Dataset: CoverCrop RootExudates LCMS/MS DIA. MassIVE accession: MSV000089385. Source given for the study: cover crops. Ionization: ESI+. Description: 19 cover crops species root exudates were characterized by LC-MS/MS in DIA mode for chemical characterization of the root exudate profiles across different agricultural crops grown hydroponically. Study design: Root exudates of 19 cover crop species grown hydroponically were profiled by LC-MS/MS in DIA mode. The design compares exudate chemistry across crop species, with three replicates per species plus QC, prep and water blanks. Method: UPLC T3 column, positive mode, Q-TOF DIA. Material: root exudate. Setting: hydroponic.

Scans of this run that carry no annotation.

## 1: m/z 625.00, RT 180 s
455.1512  100%, 121.0872  100%, 177.0966  99%, 123.0823  97%, 188.1432  88%, 160.1112  83%, 159.1029  81%, 112.1126  78%, 120.0802  76%, 134.0966  76%, 216.1027  73%, 122.0953  68%, 136.0769  66%, 145.0613  64%.

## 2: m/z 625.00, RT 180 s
188.1436  100%, 455.1517  93%, 123.0823  81%, 177.0970  79%, 159.1033  76%, 121.0893  76%, 160.1113  75%, 112.1123  65%, 134.0965  63%, 122.0958  58%, 120.0803  56%, 136.0767  56%, 109.0684  54%, 234.1498  54%.

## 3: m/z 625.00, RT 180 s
188.1433  100%, 455.1512  80%, 159.1030  69%, 160.1113  62%, 123.0821  60%, 177.0965  59%, 121.0898  58%, 112.1120  49%, 234.1492  48%, 130.0553  47%, 158.0956  47%, 134.0964  46%, 122.0959  46%, 120.0803  45%.

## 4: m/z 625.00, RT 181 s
188.1436  100%, 455.1516  76%, 159.1037  69%, 160.1113  60%, 123.0823  58%, 121.0894  56%, 177.0964  52%, 130.0540  50%, 234.1498  46%, 158.0960  45%, 120.0802  43%, 112.1122  43%, 134.0964  42%, 122.0965  42%.

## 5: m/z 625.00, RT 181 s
188.1436  100%, 455.1518  73%, 159.1039  69%, 130.0525  66%, 160.1111  60%, 123.0824  54%, 121.0897  54%, 177.0963  49%, 234.1495  47%, 158.0957  44%, 122.0959  41%, 120.0805  41%, 112.1123  39%, 134.0961  39%.

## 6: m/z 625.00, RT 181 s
130.0518  100%, 188.1436  95%, 455.1520  68%, 159.1034  65%, 160.1110  56%, 121.0895  49%, 123.0821  48%, 84.0448  48%, 177.0965  46%, 158.0958  44%, 234.1495  43%, 120.0806  38%, 212.1286  38%, 122.0963  37%.

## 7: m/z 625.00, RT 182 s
130.0509  100%, 188.1431  62%, 84.0447  47%, 455.1508  44%, 159.1035  41%, 212.1283  38%, 160.1109  36%, 121.0891  30%, 177.0963  28%, 234.1494  28%, 123.0822  28%, 158.0957  27%, 100.1123  26%, 112.1121  26%.

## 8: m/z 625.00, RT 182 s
130.0506  100%, 84.0448  48%, 188.1436  42%, 212.1286  38%, 455.1521  35%, 159.1039  28%, 100.1124  26%, 160.1112  24%, 106.0656  24%, 229.1540  20%, 77.0391  19%, 234.1491  19%, 121.0887  18%, 123.0826  18%.

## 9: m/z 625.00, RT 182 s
130.0507  100%, 84.0448  46%, 212.1288  38%, 455.1527  37%, 188.1438  33%, 100.1127  28%, 106.0657  24%, 229.1546  21%, 159.1039  20%, 77.0389  19%, 160.1113  17%, 234.1500  14%, 85.0291  13%, 123.0827  13%.

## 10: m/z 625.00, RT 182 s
130.0504  100%, 84.0446  46%, 212.1285  37%, 455.1527  34%, 100.1122  28%, 106.0655  26%, 188.1437  24%, 229.1546  23%, 77.0388  19%, 159.1039  15%, 85.0289  13%, 79.0545  12%, 160.1111  12%, 124.0768  10%.

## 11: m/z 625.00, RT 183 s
130.0503  100%, 84.0447  47%, 212.1285  38%, 106.0655  29%, 100.1124  29%, 455.1519  27%, 229.1545  23%, 77.0389  21%, 188.1432  15%, 85.0290  14%, 79.0546  13%, 124.0766  11%, 159.1034  10%, 83.0859  9%.

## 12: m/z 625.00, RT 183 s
130.0505  100%, 84.0448  46%, 212.1288  38%, 106.0656  31%, 100.1126  29%, 77.0389  23%, 229.1552  22%, 455.1523  17%, 85.0291  14%, 79.0545  13%, 124.0766  12%, 102.0553  9%, 83.0859  9%, 188.1439  9%.

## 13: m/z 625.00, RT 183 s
130.0504  100%, 84.0447  46%, 212.1288  37%, 106.0656  33%, 100.1124  28%, 77.0390  24%, 229.1549  22%, 85.0290  14%, 79.0546  14%, 124.0765  12%, 455.1518  10%, 305.1581  9%, 83.0858  9%, 102.0554  9%.

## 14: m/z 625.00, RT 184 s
130.0503  100%, 84.0447  46%, 212.1286  38%, 106.0655  34%, 100.1124  28%, 77.0389  24%, 229.1548  21%, 79.0545  14%, 85.0290  14%, 124.0765  12%, 305.1576  11%, 83.0857  9%, 102.0552  9%, 183.1496  8%.

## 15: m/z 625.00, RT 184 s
130.0502  100%, 84.0448  48%, 212.1286  38%, 106.0654  33%, 100.1123  28%, 77.0389  23%, 229.1547  20%, 79.0546  14%, 85.0290  14%, 124.0763  13%, 305.1576  12%, 83.0858  9%, 102.0553  9%, 183.1496  8%.

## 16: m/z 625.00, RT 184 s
130.0504  100%, 84.0447  45%, 212.1286  37%, 106.0655  30%, 100.1123  27%, 77.0389  22%, 229.1548  19%, 85.0289  14%, 79.0545  13%, 305.1574  12%, 124.0762  11%, 83.0858  9%, 102.0554  9%, 183.1494  8%.

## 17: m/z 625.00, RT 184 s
130.0503  100%, 84.0446  46%, 212.1285  37%, 100.1123  28%, 106.0653  26%, 229.1547  19%, 77.0388  19%, 85.0288  15%, 305.1574  11%, 79.0545  11%, 124.0764  10%, 102.0552  9%, 83.0857  9%, 183.1493  8%.

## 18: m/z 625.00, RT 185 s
130.0503  100%, 84.0446  99%, 100.1124  39%, 77.0388  39%, 212.1290  31%, 85.0290  29%, 106.0655  28%, 79.0545  26%, 83.0857  24%, 55.0544  17%, 102.0553  13%, 229.1555  13%, 124.0763  8%, 305.1584  7%.

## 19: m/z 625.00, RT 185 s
130.0505  100%, 84.0447  48%, 212.1289  40%, 100.1125  29%, 106.0655  22%, 229.1548  21%, 85.0290  16%, 77.0388  15%, 83.0857  10%, 102.0553  9%, 79.0545  9%, 124.0763  8%, 183.1498  8%, 305.1575  7%.

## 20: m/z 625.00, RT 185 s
130.0504  100%, 84.0447  46%, 212.1285  38%, 100.1123  28%, 106.0655  27%, 229.1548  21%, 77.0389  19%, 85.0288  15%, 79.0545  11%, 102.0554  10%, 124.0762  9%, 83.0856  9%, 183.1498  8%, 305.1576  8%.

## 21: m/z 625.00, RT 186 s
130.0504  100%, 84.0448  45%, 212.1288  36%, 106.0656  36%, 100.1124  27%, 77.0389  26%, 229.1550  20%, 79.0546  15%, 85.0291  15%, 124.0764  12%, 305.1579  10%, 102.0552  9%, 387.2240  9%, 83.0859  9%.

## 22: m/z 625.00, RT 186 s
130.0504  100%, 106.0655  48%, 84.0447  43%, 212.1286  38%, 77.0389  34%, 100.1124  27%, 79.0546  20%, 229.1548  20%, 124.0761  17%, 305.1577  16%, 85.0292  14%, 387.2240  12%, 102.0551  9%, 83.0857  8%.

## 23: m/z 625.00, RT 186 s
130.0505  100%, 106.0656  64%, 77.0389  45%, 84.0448  43%, 212.1287  37%, 305.1577  34%, 79.0546  27%, 100.1124  27%, 124.0761  22%, 229.1546  20%, 387.2238  16%, 85.0290  13%, 177.0970  11%, 123.0818  9%.

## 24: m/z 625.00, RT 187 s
130.0505  100%, 106.0654  84%, 305.1575  77%, 77.0389  60%, 84.0447  46%, 212.1283  40%, 79.0544  34%, 124.0763  31%, 100.1123  30%, 229.1542  22%, 121.0891  20%, 387.2231  19%, 122.0963  18%, 177.0963  18%.

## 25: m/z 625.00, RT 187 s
305.1576  100%, 130.0511  60%, 106.0657  48%, 77.0390  36%, 84.0447  27%, 212.1281  25%, 121.0888  25%, 79.0548  22%, 122.0959  22%, 123.0820  21%, 177.0965  20%, 124.0769  20%, 160.1113  20%, 188.1431  18%.

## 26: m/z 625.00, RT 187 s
305.1576  100%, 130.0515  32%, 121.0892  27%, 106.0657  23%, 122.0961  22%, 188.1431  21%, 160.1111  19%, 77.0390  19%, 123.0819  19%, 177.0963  18%, 159.1034  18%, 306.1629  16%, 212.1287  15%, 120.0806  15%.

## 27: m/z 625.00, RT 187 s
305.1576  100%, 121.0889  31%, 188.1435  27%, 122.0960  24%, 130.0525  24%, 160.1113  21%, 159.1032  21%, 123.0819  21%, 177.0966  19%, 319.1375  17%, 120.0807  17%, 306.1628  16%, 112.1124  15%, 106.0656  15%.

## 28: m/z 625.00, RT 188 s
305.1576  100%, 121.0891  30%, 188.1437  27%, 122.0958  24%, 123.0820  21%, 159.1030  21%, 160.1112  20%, 319.1371  20%, 130.0530  19%, 177.0964  18%, 120.0809  17%, 306.1625  15%, 112.1124  14%, 109.0689  14%.

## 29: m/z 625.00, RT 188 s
305.1575  100%, 121.0892  24%, 188.1434  23%, 122.0960  19%, 160.1112  17%, 159.1038  17%, 123.0821  16%, 306.1621  15%, 177.0960  14%, 120.0806  13%, 319.1373  12%, 158.0957  11%, 112.1122  11%, 109.0689  11%.

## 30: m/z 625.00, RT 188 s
305.1575  100%, 188.1432  17%, 121.0890  17%, 306.1617  14%, 159.1034  13%, 122.0959  13%, 160.1113  12%, 123.0823  11%, 177.0963  10%, 120.0806  10%, 130.0541  9%, 158.0956  8%, 112.1120  8%, 134.0962  7%.

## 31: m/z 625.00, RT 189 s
305.1575  100%, 188.1434  15%, 306.1621  14%, 121.0891  14%, 159.1038  11%, 122.0960  10%, 160.1109  9%, 177.0961  8%, 123.0821  8%, 120.0807  8%, 158.0959  7%, 387.2234  6%, 130.0534  6%, 234.1495  6%.

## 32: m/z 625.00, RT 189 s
305.1577  100%, 188.1437  16%, 121.0892  15%, 306.1621  15%, 122.0959  12%, 159.1034  11%, 387.2238  11%, 160.1109  10%, 120.0808  9%, 177.0968  9%, 123.0815  8%, 158.0959  8%, 112.1125  7%, 109.0694  7%.

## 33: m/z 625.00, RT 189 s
305.1574  100%, 387.2238  25%, 121.0894  22%, 122.0960  18%, 188.1439  18%, 306.1616  14%, 177.0970  14%, 159.1033  13%, 123.0819  13%, 120.0804  13%, 160.1112  12%, 112.1122  10%, 134.0967  9%, 158.0958  9%.

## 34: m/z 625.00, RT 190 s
305.1574  100%, 387.2234  50%, 121.0891  46%, 122.0961  37%, 177.0967  28%, 120.0805  26%, 123.0820  24%, 112.1122  22%, 159.1030  22%, 188.1430  20%, 109.0689  19%, 160.1112  19%, 134.0965  17%, 148.1117  17%.

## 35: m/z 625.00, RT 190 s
121.0890  100%, 305.1580  98%, 387.2239  84%, 122.0960  73%, 177.0968  59%, 120.0806  56%, 123.0821  54%, 112.1124  48%, 393.2473  43%, 109.0689  38%, 134.0966  38%, 160.1111  36%, 159.1030  34%, 136.0765  33%.

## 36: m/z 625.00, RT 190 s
121.0890  100%, 122.0958  66%, 120.0806  54%, 123.0823  54%, 387.2234  54%, 177.0964  52%, 112.1122  52%, 393.2466  49%, 109.0687  46%, 305.1575  38%, 134.0962  36%, 425.1425  35%, 91.0542  33%, 136.0766  32%.

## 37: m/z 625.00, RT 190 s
121.0892  100%, 122.0960  72%, 112.1125  63%, 120.0809  63%, 123.0821  60%, 177.0963  60%, 393.2470  55%, 109.0696  53%, 134.0965  42%, 425.1421  41%, 387.2237  40%, 145.0616  37%, 91.0545  37%, 136.0769  36%.

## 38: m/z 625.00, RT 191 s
121.0889  100%, 122.0962  78%, 123.0821  75%, 112.1121  73%, 177.0956  72%, 120.0805  66%, 109.0697  60%, 425.1422  57%, 134.0964  51%, 145.0616  46%, 130.0532  45%, 393.2466  45%, 136.0764  44%, 114.0558  44%.

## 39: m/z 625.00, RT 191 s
121.0895  100%, 122.0962  91%, 112.1124  91%, 123.0815  83%, 425.1419  78%, 177.0961  75%, 120.0803  73%, 136.0769  56%, 109.0676  54%, 134.0965  53%, 145.0609  53%, 127.0406  51%, 91.0546  50%, 133.0622  45%.

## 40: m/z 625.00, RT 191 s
112.1123  100%, 122.0964  94%, 123.0814  88%, 425.1426  83%, 121.0886  79%, 177.0965  75%, 120.0806  73%, 127.0415  64%, 109.0684  62%, 130.0547  58%, 145.0615  57%, 134.0962  55%, 91.0543  51%, 114.0561  50%.

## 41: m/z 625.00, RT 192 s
425.1427  100%, 112.1124  96%, 122.0965  95%, 123.0818  94%, 121.0897  82%, 177.0966  77%, 120.0805  70%, 109.0690  69%, 127.0407  66%, 160.0437  62%, 134.0965  55%, 136.0768  54%, 130.0525  54%, 91.0546  53%.

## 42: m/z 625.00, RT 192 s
425.1419  100%, 122.0963  87%, 112.1120  85%, 123.0814  78%, 109.0703  76%, 121.0896  76%, 160.0431  74%, 177.0965  72%, 127.0408  64%, 120.0804  62%, 130.0548  61%, 169.0776  55%, 134.0965  52%, 167.0620  52%.

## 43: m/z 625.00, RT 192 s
425.1416  100%, 160.0432  83%, 122.0963  83%, 109.0707  75%, 123.0815  69%, 127.0404  68%, 112.1120  65%, 177.0970  64%, 169.0776  64%, 121.0892  62%, 120.0806  56%, 130.0534  52%, 145.0606  47%, 91.0545  47%.

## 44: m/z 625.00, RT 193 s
127.0405  100%, 425.1420  91%, 160.0434  81%, 169.0774  73%, 122.0966  71%, 109.0707  70%, 123.0815  68%, 177.0965  60%, 112.1125  59%, 121.0893  54%, 455.1167  49%, 120.0806  47%, 145.0616  45%, 136.0770  44%.

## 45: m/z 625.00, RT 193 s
127.0398  100%, 169.0768  62%, 425.1421  59%, 455.1163  54%, 122.0961  47%, 109.0701  41%, 123.0820  41%, 160.0430  38%, 177.0966  38%, 115.0547  33%, 112.1122  32%, 121.0893  32%, 120.0804  31%, 145.0606  28%.

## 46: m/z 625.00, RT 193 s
127.0394  100%, 169.0767  73%, 455.1157  58%, 425.1415  55%, 122.0959  38%, 123.0818  37%, 115.0547  34%, 177.0963  34%, 112.1122  30%, 280.1900  28%, 167.0625  26%, 121.0896  26%, 120.0805  25%, 134.0966  25%.

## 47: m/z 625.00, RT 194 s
169.0770  100%, 127.0398  96%, 425.1417  66%, 455.1162  52%, 122.0961  50%, 115.0545  43%, 123.0821  42%, 167.0620  40%, 177.0964  38%, 280.1899  33%, 112.1123  32%, 120.0807  28%, 91.0542  27%, 417.2332  27%.

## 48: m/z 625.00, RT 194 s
169.0766  100%, 425.1415  67%, 122.0964  58%, 127.0403  54%, 167.0616  46%, 115.0547  45%, 123.0821  37%, 280.1905  34%, 177.0957  33%, 112.1124  31%, 455.1154  30%, 109.0689  26%, 91.0544  26%, 145.0607  26%.

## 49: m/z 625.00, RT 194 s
169.0767  100%, 425.1418  73%, 122.0963  65%, 167.0621  47%, 115.0547  42%, 280.1907  36%, 123.0821  35%, 177.0960  31%, 112.1123  29%, 127.0416  27%, 121.0891  24%, 168.0688  24%, 91.0544  24%, 191.1665  23%.

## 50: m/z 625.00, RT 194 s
169.0768  100%, 425.1419  81%, 122.0964  61%, 115.0546  41%, 280.1906  40%, 167.0617  38%, 123.0822  35%, 177.0956  34%, 112.1121  28%, 191.1663  27%, 511.1424  27%, 136.0765  26%, 121.0901  25%, 91.0544  24%.

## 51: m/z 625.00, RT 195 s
169.0770  100%, 425.1421  88%, 122.0965  52%, 280.1908  50%, 115.0545  43%, 177.0963  36%, 511.1420  35%, 123.0815  34%, 191.1665  33%, 167.0620  32%, 112.1123  30%, 121.0891  29%, 145.0611  26%, 120.0806  26%.

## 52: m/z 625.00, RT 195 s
169.0770  100%, 425.1418  95%, 280.1906  57%, 115.0541  43%, 122.0961  43%, 123.0817  40%, 177.0963  40%, 191.1662  38%, 184.0736  35%, 112.1121  34%, 136.0768  32%, 511.1430  32%, 121.0898  31%, 91.0544  29%.

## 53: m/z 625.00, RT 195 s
425.1419  100%, 169.0770  98%, 280.1910  54%, 184.0741  47%, 115.0545  45%, 191.1663  39%, 123.0822  37%, 177.0959  37%, 122.0963  32%, 112.1122  30%, 121.0902  30%, 91.0547  27%, 136.0765  27%, 145.0615  27%.

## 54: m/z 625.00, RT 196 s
425.1416  100%, 169.0771  91%, 280.1907  44%, 115.0544  39%, 184.0738  39%, 191.1665  31%, 123.0815  29%, 177.0962  28%, 112.1122  25%, 122.0961  22%, 91.0544  21%, 104.1070  21%, 121.0897  21%, 145.0612  20%.

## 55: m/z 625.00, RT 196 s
425.1411  100%, 169.0765  79%, 115.0544  32%, 280.1904  31%, 191.1666  23%, 184.0734  21%, 123.0820  20%, 426.1457  19%, 177.0957  19%, 112.1120  17%, 91.0544  16%, 121.0899  15%, 145.0607  14%, 122.0961  14%.

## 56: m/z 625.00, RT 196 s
425.1415  100%, 169.0767  64%, 115.0544  26%, 280.1905  25%, 426.1459  19%, 191.1665  18%, 123.0813  15%, 177.0958  14%, 91.0543  13%, 112.1120  13%, 145.0604  11%, 184.0734  10%, 133.0616  10%, 168.0692  10%.

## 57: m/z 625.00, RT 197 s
425.1418  100%, 169.0770  58%, 280.1907  28%, 115.0544  23%, 191.1663  19%, 426.1457  18%, 123.0818  16%, 177.0970  16%, 91.0545  14%, 112.1124  14%, 145.0603  12%, 133.0612  11%, 134.0967  10%, 393.2460  10%.

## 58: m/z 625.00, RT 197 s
425.1415  100%, 169.0772  53%, 280.1907  37%, 191.1665  27%, 123.0821  23%, 177.0961  23%, 115.0546  22%, 393.2468  21%, 112.1122  19%, 426.1449  17%, 91.0544  16%, 145.0606  15%, 121.0888  15%, 134.0963  13%.

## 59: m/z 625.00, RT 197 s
425.1421  100%, 280.1906  79%, 169.0780  57%, 191.1671  57%, 393.2465  52%, 123.0818  47%, 177.0965  46%, 112.1123  36%, 115.0548  30%, 387.2234  29%, 134.0962  28%, 121.0895  28%, 145.0612  26%, 91.0546  26%.

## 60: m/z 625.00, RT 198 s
280.1908  100%, 191.1670  74%, 425.1424  56%, 123.0819  56%, 177.0962  52%, 393.2467  50%, 112.1124  45%, 169.0789  40%, 121.0910  37%, 134.0965  33%, 148.1120  31%, 120.0800  30%, 91.0548  30%, 114.0563  29%.

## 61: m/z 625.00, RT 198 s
280.1908  100%, 191.1667  70%, 123.0822  47%, 177.0963  39%, 112.1123  36%, 148.1115  29%, 134.0967  28%, 114.0566  26%, 121.0886  26%, 122.0962  26%, 145.0614  26%, 120.0806  26%, 110.0966  25%, 91.0546  25%.

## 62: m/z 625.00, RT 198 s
280.1912  100%, 191.1669  72%, 123.0822  38%, 177.0963  31%, 112.1122  31%, 148.1117  25%, 134.0966  23%, 110.0962  23%, 114.0563  23%, 180.1020  23%, 121.0893  22%, 145.0617  22%, 91.0544  21%, 198.1132  21%.

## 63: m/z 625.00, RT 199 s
280.1909  100%, 191.1669  77%, 123.0819  37%, 112.1121  28%, 177.0963  26%, 148.1122  24%, 110.0964  23%, 198.1130  23%, 180.1022  22%, 134.0964  21%, 109.0887  21%, 121.0901  20%, 349.1835  20%, 145.0622  20%.

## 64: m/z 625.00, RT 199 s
280.1909  100%, 191.1669  72%, 123.0818  34%, 349.1838  27%, 112.1120  24%, 177.0960  23%, 110.0961  22%, 109.0871  21%, 198.1135  21%, 121.0904  20%, 180.1024  20%, 148.1114  20%, 281.1935  19%, 134.0968  19%.

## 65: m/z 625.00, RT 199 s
280.1908  100%, 191.1669  76%, 349.1837  41%, 123.0820  36%, 112.1123  28%, 177.0958  24%, 110.0963  23%, 148.1118  23%, 180.1024  23%, 109.0891  22%, 121.0897  22%, 198.1134  22%, 192.1724  20%, 461.2000  19%.

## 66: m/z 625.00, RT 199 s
280.1907  100%, 191.1668  74%, 349.1834  71%, 123.0818  40%, 112.1120  32%, 177.0961  26%, 110.0962  24%, 363.1635  23%, 180.1024  23%, 148.1115  22%, 121.0896  22%, 461.1999  21%, 134.0963  21%, 145.0617  20%.

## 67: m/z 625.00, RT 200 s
349.1836  100%, 280.1906  79%, 191.1668  59%, 123.0820  45%, 112.1122  35%, 177.0960  29%, 363.1629  25%, 461.2004  24%, 121.0903  23%, 145.0622  22%, 122.0960  22%, 114.0557  21%, 350.1873  21%, 110.0962  20%.

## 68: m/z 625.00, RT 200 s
349.1837  100%, 280.1900  42%, 123.0822  35%, 191.1662  30%, 112.1124  30%, 177.0961  24%, 363.1631  21%, 461.1998  20%, 121.0909  18%, 120.0807  18%, 350.1881  17%, 145.0617  17%, 122.0965  17%, 114.0563  15%.

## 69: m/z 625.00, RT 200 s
349.1835  100%, 123.0821  29%, 177.0965  23%, 112.1123  23%, 280.1903  21%, 461.2000  18%, 350.1880  18%, 191.1660  16%, 145.0621  15%, 114.0562  14%, 363.1632  14%, 121.0900  14%, 122.0961  13%, 120.0802  13%.

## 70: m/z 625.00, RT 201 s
349.1834  100%, 123.0819  24%, 177.0968  21%, 112.1122  19%, 350.1873  18%, 387.2222  13%, 114.0567  12%, 120.0803  12%, 122.0963  12%, 461.1999  12%, 280.1903  12%, 134.0965  11%, 109.0679  11%, 145.0617  11%.

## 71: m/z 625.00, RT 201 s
349.1834  100%, 123.0820  21%, 177.0967  18%, 350.1881  17%, 112.1120  16%, 387.2233  12%, 120.0804  11%, 121.0903  11%, 114.0558  11%, 134.0966  10%, 145.0622  10%, 122.0961  10%, 109.0672  10%, 160.1112  9%.

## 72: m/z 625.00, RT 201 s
349.1835  100%, 123.0819  17%, 350.1878  17%, 177.0966  14%, 112.1121  14%, 114.0561  10%, 120.0801  10%, 145.0614  9%, 122.0961  9%, 175.1152  8%, 134.0961  8%, 121.0899  8%, 387.2244  8%, 108.0808  8%.

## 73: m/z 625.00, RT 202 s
349.1834  100%, 350.1881  18%, 123.0821  16%, 177.0961  13%, 112.1121  13%, 114.0560  10%, 109.0686  9%, 120.0808  9%, 145.0614  9%, 121.0902  8%, 122.0966  8%, 134.0963  8%, 108.0812  8%, 136.0769  7%.

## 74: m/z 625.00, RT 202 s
349.1833  100%, 350.1874  17%, 123.0818  14%, 177.0962  12%, 112.1120  12%, 145.0623  10%, 114.0555  10%, 121.0923  9%, 120.0809  9%, 109.0679  8%, 108.0812  8%, 134.0964  7%, 122.0963  7%, 365.1576  7%.

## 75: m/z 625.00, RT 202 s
349.1835  100%, 350.1881  17%, 123.0820  13%, 112.1123  12%, 177.0958  11%, 114.0559  10%, 120.0801  8%, 145.0613  8%, 108.0809  8%, 109.0690  8%, 121.0912  7%, 363.1624  7%, 135.0834  7%, 136.0766  7%.

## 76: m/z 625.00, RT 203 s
349.1835  100%, 350.1878  17%, 123.0821  13%, 112.1123  11%, 177.0964  11%, 114.0560  11%, 121.0918  8%, 108.0811  8%, 120.0805  8%, 145.0614  7%, 136.0775  7%, 109.0677  7%, 134.0967  7%, 363.1635  7%.

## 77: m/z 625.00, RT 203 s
349.1835  100%, 350.1876  16%, 123.0822  13%, 112.1125  11%, 114.0558  10%, 177.0958  10%, 108.0812  9%, 120.0810  8%, 145.0616  7%, 135.0843  7%, 363.1636  6%, 134.0967  6%, 121.0898  6%, 122.0966  6%.

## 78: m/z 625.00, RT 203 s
349.1837  100%, 350.1881  16%, 123.0821  15%, 114.0559  11%, 112.1123  11%, 177.0957  10%, 108.0813  10%, 120.0807  8%, 121.0901  8%, 145.0617  7%, 134.0965  7%, 160.1112  7%, 146.0961  7%, 365.1592  7%.

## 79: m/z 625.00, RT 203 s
349.1832  100%, 350.1876  17%, 123.0817  16%, 177.0961  11%, 112.1120  11%, 108.0812  11%, 114.0558  10%, 363.1631  10%, 120.0803  8%, 121.0927  8%, 160.1109  8%, 145.0616  8%, 109.0687  7%, 146.0955  7%.

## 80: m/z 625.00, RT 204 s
349.1833  100%, 350.1871  16%, 123.0816  12%, 363.1629  12%, 108.0810  10%, 112.1119  10%, 177.0964  9%, 114.0562  8%, 120.0808  7%, 365.1577  6%, 134.0966  6%, 145.0614  6%, 146.0956  6%, 160.1109  6%.

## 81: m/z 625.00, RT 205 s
349.1836  100%, 123.0817  17%, 350.1880  17%, 108.0812  15%, 112.1124  13%, 177.0961  12%, 114.0562  10%, 121.0904  9%, 120.0807  9%, 109.0688  8%, 145.0615  8%, 134.0963  8%, 135.0840  8%, 461.1992  7%.

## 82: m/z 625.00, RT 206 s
349.1834  100%, 123.0817  35%, 108.0813  32%, 112.1123  29%, 177.0962  25%, 114.0561  21%, 120.0806  19%, 350.1872  19%, 109.0685  18%, 134.0967  17%, 417.1733  16%, 461.2008  16%, 145.0615  16%, 121.0885  15%.

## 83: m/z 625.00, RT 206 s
349.1841  100%, 123.0818  81%, 112.1125  78%, 108.0812  77%, 177.0959  64%, 417.1741  59%, 114.0562  56%, 120.0811  53%, 121.0918  52%, 109.0700  50%, 134.0966  47%, 145.0614  42%, 461.2005  40%, 91.0545  39%.

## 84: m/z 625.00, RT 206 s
112.1123  100%, 108.0811  99%, 123.0824  98%, 417.1735  88%, 177.0961  78%, 114.0562  77%, 461.2009  70%, 191.0821  69%, 120.0804  60%, 134.0967  57%, 145.0614  56%, 121.0900  55%, 136.0770  53%, 135.0835  52%.

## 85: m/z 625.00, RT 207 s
417.1740  100%, 191.0821  98%, 112.1121  95%, 461.2002  90%, 108.0813  89%, 123.0818  89%, 114.0558  85%, 177.0959  76%, 121.0899  63%, 120.0804  60%, 134.0964  56%, 175.1151  49%, 160.1118  49%, 145.0609  48%.

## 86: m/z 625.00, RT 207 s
191.0818  100%, 461.2002  96%, 112.1124  87%, 417.1736  85%, 114.0557  80%, 123.0823  78%, 108.0811  72%, 177.0957  63%, 121.0907  54%, 120.0808  52%, 134.0963  47%, 122.0963  45%, 145.0626  45%, 135.0844  44%.

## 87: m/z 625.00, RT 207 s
461.1989  100%, 191.0820  98%, 114.0557  94%, 112.1121  94%, 417.1736  89%, 108.0810  89%, 123.0823  80%, 177.0954  68%, 145.0614  59%, 121.0910  59%, 120.0806  59%, 134.0964  57%, 109.0692  55%, 122.0962  50%.

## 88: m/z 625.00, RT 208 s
108.0810  100%, 114.0555  89%, 112.1120  89%, 417.1729  83%, 123.0821  82%, 177.0960  70%, 461.1996  65%, 121.0902  64%, 191.0819  58%, 120.0802  55%, 134.0964  52%, 274.1802  50%, 109.0687  50%, 160.1106  49%.

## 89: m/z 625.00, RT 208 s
108.0810  100%, 112.1120  76%, 417.1736  75%, 114.0558  69%, 123.0818  67%, 121.0905  57%, 177.0956  57%, 134.0966  46%, 109.0686  45%, 120.0804  44%, 145.0618  41%, 160.1109  41%, 91.0545  40%, 274.1803  40%.

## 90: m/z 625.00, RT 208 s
108.0812  100%, 417.1743  88%, 112.1125  66%, 123.0822  59%, 177.0957  49%, 114.0557  47%, 134.0972  41%, 121.0889  39%, 120.0809  38%, 274.1796  38%, 109.0686  37%, 91.0547  35%, 145.0609  33%, 122.0966  32%.

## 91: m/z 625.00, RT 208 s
417.1735  100%, 108.0810  83%, 112.1122  53%, 123.0818  44%, 114.0560  37%, 177.0957  37%, 121.0889  33%, 134.0964  31%, 120.0803  30%, 136.0772  29%, 145.0607  27%, 175.1146  26%, 91.0545  26%, 122.0958  25%.
